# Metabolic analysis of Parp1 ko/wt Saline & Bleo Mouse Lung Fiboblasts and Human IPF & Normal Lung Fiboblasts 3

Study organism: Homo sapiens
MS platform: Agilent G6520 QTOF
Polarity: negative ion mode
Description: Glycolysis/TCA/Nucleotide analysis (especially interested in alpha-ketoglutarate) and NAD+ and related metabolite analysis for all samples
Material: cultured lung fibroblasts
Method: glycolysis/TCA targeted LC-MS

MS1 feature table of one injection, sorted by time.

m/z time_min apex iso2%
325.105 9.87 7.6e2 -
332.058 9.89 1.4e3 -
134.894 9.89 1.2e3 -
279.232 9.90 8.1e2 -
292.062 9.97 2.2e3 -
129.044 9.97 8.3e2 -
178.050 9.99 3.3e3 -
251.021 9.99 7.8e2 -
401.110 10.00 1.1e3 -
189.086 10.00 7.9e2 -
332.061 10.04 1.2e3 -
897.018 10.04 7.5e2 -
203.020 10.05 2.0e3 -
406.209 10.05 1.4e3 -
325.019 10.05 1.0e3 -
366.138 10.05 7.9e2 -
407.203 10.07 2.4e3 -
768.528 10.09 1.3e3 -
766.527 10.09 8.2e2 -
171.138 10.10 1.1e3 -
728.993 10.10 1.0e3 -
294.069 10.10 7.7e2 -
365.135 10.12 3.4e3 -
540.142 10.12 8.2e2 -
214.046 10.14 1.3e3 -
263.058 10.14 1.1e3 -
281.248 10.15 1.3e3 -
722.508 10.15 7.7e2 -
395.100 10.17 1.1e3 -
274.054 10.17 9.1e2 -
406.205 10.19 1.4e3 -
325.016 10.19 1.2e3 -
367.210 10.19 8.4e2 -
264.108 10.20 1.9e3 -
242.079 10.20 1.4e3 -
152.002 10.20 1.1e3 -
196.029 10.20 8.3e2 -
339.031 10.20 7.9e2 -
387.194 10.22 1.3e3 -
394.160 10.22 8.1e2 -
842.591 10.22 8.1e2 -
292.066 10.24 2.2e3 -
242.082 10.24 1.3e3 -
227.109 10.24 1.1e3 -
176.040 10.24 7.6e2 -
844.605 10.25 1.1e3 -
171.136 10.25 8.6e2 -
840.557 10.27 8.5e2 -
187.103 10.27 8.5e2 -
769.529 10.27 8.2e2 57
176.045 10.27 7.8e2 -
465.102 10.29 2.6e3 -
978.972 10.29 1.2e3 -
721.499 10.29 7.5e2 -
429.123 10.30 1.1e3 -
551.243 10.30 8.6e2 -
205.018 10.32 1.3e3 -
551.248 10.32 1.1e3 -
245.092 10.32 1.0e3 -
350.018 10.32 9.0e2 -
303.232 10.32 7.8e2 -
777.400 10.32 7.8e2 -
684.596 10.32 7.7e2 -
250.092 10.34 1.7e3 -
467.102 10.34 1.1e3 -
775.907 10.34 9.2e2 -
345.089 10.34 8.7e2 -
183.962 10.35 2.9e3 -
132.011 10.35 1.0e3 -
775.897 10.35 9.5e2 -
298.101 10.35 9.0e2 -
203.021 10.37 3.2e3 -
125.001 10.37 2.5e3 -
361.044 10.37 1.3e3 -
682.587 10.37 1.3e3 -
325.022 10.37 1.3e3 -
300.039 10.37 1.2e3 -
261.132 10.37 1.1e3 -
241.216 10.37 7.9e2 -
299.879 10.39 1.2e3 -
846.497 10.39 8.4e2 34
403.188 10.39 8.3e2 -
351.220 10.39 7.6e2 -
239.924 10.40 1.1e3 -
309.082 10.40 1.0e3 -
260.977 10.42 1.0e3 -
201.061 10.42 9.7e2 -
757.971 10.42 8.2e2 -
273.016 10.42 7.5e2 -
297.883 10.44 1.2e3 -
250.040 10.44 1.0e3 -
241.921 10.44 9.8e2 -
132.048 10.45 1.2e3 -
187.102 10.45 9.3e2 -
309.078 10.45 8.3e2 -
140.010 10.47 2.0e3 -
204.065 10.47 1.8e3 -
261.129 10.47 1.4e3 -
355.840 10.47 1.4e3 -
216.057 10.47 8.7e2 -
